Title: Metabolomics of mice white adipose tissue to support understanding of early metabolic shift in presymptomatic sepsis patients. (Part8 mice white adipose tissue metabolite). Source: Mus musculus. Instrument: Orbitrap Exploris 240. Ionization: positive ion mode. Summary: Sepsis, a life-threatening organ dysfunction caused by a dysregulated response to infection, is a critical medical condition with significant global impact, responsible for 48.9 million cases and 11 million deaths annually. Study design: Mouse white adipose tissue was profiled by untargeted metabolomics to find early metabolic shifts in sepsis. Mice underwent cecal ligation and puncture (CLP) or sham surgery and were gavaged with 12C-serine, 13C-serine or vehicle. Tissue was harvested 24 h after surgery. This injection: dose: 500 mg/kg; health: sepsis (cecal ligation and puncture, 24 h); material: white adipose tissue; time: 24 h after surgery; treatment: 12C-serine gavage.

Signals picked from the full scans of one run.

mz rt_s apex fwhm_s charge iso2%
237.185 723 7.4e4 24 - -
187.096 723 7.3e4 7 - -
431.777 723 7.0e4 8 - -
244.191 724 8.1e4 68 - -
365.303 724 7.3e4 12 - -
601.374 724 6.2e4 11 - -
297.242 724 5.9e4 3 - -
181.987 725 7.4e4 7 - -
225.185 725 5.7e4 8 - -
573.358 726 7.3e4 11 - -
549.507 726 6.5e4 7 - -
655.336 726 6.1e4 7 - -
609.380 727 1.1e5 21 - -
746.562 727 1.0e5 6 - -
153.127 727 7.8e4 43 - -
207.159 727 6.9e4 14 - -
193.159 727 5.8e4 3 - -
554.428 727 2.5e5 8 1 23
388.342 727 1.5e5 6 - -
422.311 727 6.2e4 9 - -
719.703 728 6.8e4 14 - -
223.169 729 8.9e4 176 - -
243.195 729 7.7e4 14 - -
183.174 729 6.8e4 3 - -
284.267 729 5.8e4 5 - -
579.361 729 5.8e4 3 - -
691.350 729 7.9e4 5 - -
551.345 729 7.2e4 34 - -
521.829 729 7.0e4 8 - -
538.539 729 6.8e4 5 - -
510.400 730 2.5e5 9 1 -
804.488 730 9.1e4 18 - -
469.329 730 6.2e4 18 - -
141.001 730 6.1e4 17 - -
609.881 730 6.0e4 3 - -
702.537 731 1.3e5 9 - -
189.112 731 9.1e4 80 - -
267.268 731 7.0e4 22 - -
129.048 731 6.4e4 17 - -
113.096 731 6.4e4 12 - -
631.893 731 6.3e4 7 - -
207.174 731 6.1e4 10 - -
535.335 731 8.7e4 16 - -
730.531 731 8.1e4 4 - -
587.868 731 7.3e4 9 - -
192.008 731 6.6e4 9 - -
619.527 731 6.5e4 17 - -
376.819 731 5.7e4 5 - -
154.123 732 6.3e4 4 - -
73.969 732 6.2e4 10 - -
221.154 732 6.0e4 7 - -
658.510 732 1.8e5 7 1 -
181.987 732 6.3e4 21 - -
304.942 732 6.1e4 5 - -
267.230 733 8.3e4 15 - -
294.219 733 8.0e4 3 - -
347.125 733 7.4e4 19 - -
88.022 733 7.0e4 5 - -
177.956 734 6.5e4 12 - -
288.290 734 6.0e4 6 - -
632.277 734 5.7e4 21 - -
344.316 734 1.9e5 6 - -
365.303 734 7.1e4 16 - -
614.484 735 2.1e5 8 1 -
466.374 735 1.9e5 9 - -
297.279 735 1.8e5 9 - -
532.710 735 7.1e4 60 - -
343.296 735 5.8e4 9 - -
538.539 735 5.7e4 4 - -
218.211 735 5.7e4 5 - -
158.962 736 7.5e4 7 - -
148.097 736 6.6e4 10 - -
686.504 736 1.3e5 9 - -
337.272 736 1.2e5 9 - -
474.415 736 9.3e4 30 - -
197.117 737 6.9e4 26 - -
251.164 737 6.1e4 5 - -
700.262 737 6.0e4 7 - -
311.294 738 6.7e4 7 - -
384.838 738 6.3e4 13 - -
571.429 738 6.2e4 3 - -
471.796 738 6.2e4 18 - -
144.102 738 5.9e4 14 - -
609.880 738 5.8e4 5 - -
570.458 738 2.4e5 7 1 -
309.240 738 1.1e5 26 - -
631.392 738 8.5e4 47 - -
70.073 738 7.5e4 57 - -
601.375 738 6.9e4 11 - -
152.969 738 6.5e4 17 - -
196.126 738 6.0e4 5 - -
158.118 738 5.8e4 5 - -
87.077 739 2.2e5 32 - -
422.348 739 1.1e5 14 - -
549.507 739 6.5e4 3 - -
114.055 739 6.0e4 22 - -
642.479 740 1.8e5 9 1 -
197.154 740 8.6e4 78 - -
257.248 740 7.3e4 34 - -
135.102 740 7.2e4 12 - -
